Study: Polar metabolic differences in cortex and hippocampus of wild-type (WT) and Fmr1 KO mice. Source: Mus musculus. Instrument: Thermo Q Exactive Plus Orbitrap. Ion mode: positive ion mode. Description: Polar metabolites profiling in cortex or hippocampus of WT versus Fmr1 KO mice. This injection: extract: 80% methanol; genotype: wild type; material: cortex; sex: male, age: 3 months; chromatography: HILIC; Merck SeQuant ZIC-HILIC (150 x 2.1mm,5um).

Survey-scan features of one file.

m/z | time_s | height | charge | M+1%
160.901 | 231 | 6.7e4 | - | -
147.055 | 231 | 6.6e4 | - | -
180.102 | 231 | 6.6e4 | - | -
146.009 | 231 | 6.5e4 | - | -
204.051 | 231 | 6.1e4 | - | -
75.100 | 232 | 4.8e5 | - | -
183.186 | 232 | 3.6e5 | - | -
115.087 | 232 | 3.2e5 | - | -
156.042 | 232 | 2.6e5 | - | -
141.139 | 232 | 2.3e5 | - | -
170.081 | 232 | 1.4e5 | - | -
312.130 | 232 | 1.4e5 | - | -
232.169 | 232 | 1.1e5 | - | -
136.055 | 232 | 1.1e5 | - | -
126.091 | 232 | 9.0e4 | - | -
193.122 | 232 | 6.9e4 | - | -
148.133 | 232 | 6.0e4 | - | -
119.086 | 234 | 5.3e5 | - | -
284.961 | 234 | 9.6e4 | - | -
373.080 | 235 | 1.6e5 | - | -
269.122 | 235 | 1.6e5 | - | -
180.088 | 235 | 8.6e4 | - | -
178.035 | 235 | 8.6e4 | - | -
219.174 | 235 | 8.4e4 | - | -
105.070 | 235 | 5.4e4 | - | -
268.136 | 237 | 2.9e5 | - | -
169.061 | 237 | 1.3e5 | - | -
73.028 | 237 | 1.0e5 | - | -
450.174 | 237 | 7.3e4 | - | -
179.120 | 237 | 7.0e4 | - | -
143.082 | 237 | 5.8e4 | - | -
172.112 | 238 | 4.6e5 | - | -
284.295 | 238 | 3.5e5 | - | -
371.081 | 238 | 3.1e5 | - | -
293.104 | 238 | 2.5e5 | - | -
144.102 | 238 | 2.4e5 | - | -
268.153 | 238 | 2.3e5 | - | -
152.071 | 238 | 2.1e5 | - | -
167.082 | 238 | 1.3e5 | - | -
178.072 | 238 | 1.1e5 | - | -
